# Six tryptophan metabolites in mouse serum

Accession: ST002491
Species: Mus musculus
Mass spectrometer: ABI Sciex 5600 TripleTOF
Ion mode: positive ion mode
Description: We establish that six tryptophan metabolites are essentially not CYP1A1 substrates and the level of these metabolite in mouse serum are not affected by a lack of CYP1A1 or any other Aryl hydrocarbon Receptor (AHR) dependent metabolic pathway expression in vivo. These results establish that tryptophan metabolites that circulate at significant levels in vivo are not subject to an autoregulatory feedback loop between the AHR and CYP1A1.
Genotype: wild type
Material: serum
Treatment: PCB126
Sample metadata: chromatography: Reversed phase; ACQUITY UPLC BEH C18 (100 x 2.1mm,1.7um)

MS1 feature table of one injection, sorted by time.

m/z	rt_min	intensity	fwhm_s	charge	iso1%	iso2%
608.3250	16.00	3.0e3	17	-	-	-
550.3347	16.00	2.0e3	14	-	-	-
626.2939	16.04	3.1e3	17	-	-	-
614.3377	16.04	3.1e3	19	-	-	-
619.2842	16.04	2.8e3	7	-	-	-
586.4161	16.04	2.1e3	17	-	-	-
310.3109	16.08	4.7e4	14	1	23	4
636.4215	16.08	2.7e3	10	-	-	-
396.2567	16.08	2.0e3	14	-	-	-
425.2658	16.12	8.6e3	7	-	-	-
403.2840	16.12	7.5e3	7	-	-	-
345.3352	16.12	2.1e3	17	-	-	-
507.2724	16.20	5.2e3	10	-	-	-
303.2327	16.24	7.0e4	10	1	22	-
508.3403	16.24	1.2e4	10	1	27	-
285.2216	16.24	4.1e3	10	-	-	-
359.1524	16.24	3.9e3	10	-	-	-
538.3876	16.24	2.3e3	12	-	-	-
361.1477	16.24	2.1e3	7	-	-	-
550.3872	16.28	1.5e5	10	1	31	6
572.3692	16.28	3.2e4	10	1	34	7
303.6574	16.28	2.6e3	10	-	-	-
294.6711	16.28	2.4e3	10	-	-	-
341.3529	16.28	2.0e3	14	1	29	-
374.3034	16.32	3.9e3	10	1	27	-
352.3210	16.32	2.3e3	12	-	-	-
355.2842	16.39	6.1e3	10	-	-	-
337.2747	16.39	2.3e3	10	-	-	-
279.2324	16.47	5.5e4	10	1	19	-
335.1520	16.47	5.9e3	10	-	-	-
379.2852	16.47	2.8e3	10	-	-	-
508.3765	16.47	2.8e3	10	-	-	-
261.2218	16.47	2.5e3	10	-	-	-
822.5517	16.47	2.0e3	21	1	61	-
466.3300	16.51	7.6e3	10	-	-	-
359.2949	16.51	3.0e3	14	1	27	-
580.4343	16.51	2.0e3	17	1	37	-
468.3458	16.59	1.1e4	10	1	28	7
532.3745	16.59	3.0e3	10	-	-	-
510.3927	16.63	2.2e4	10	1	29	-
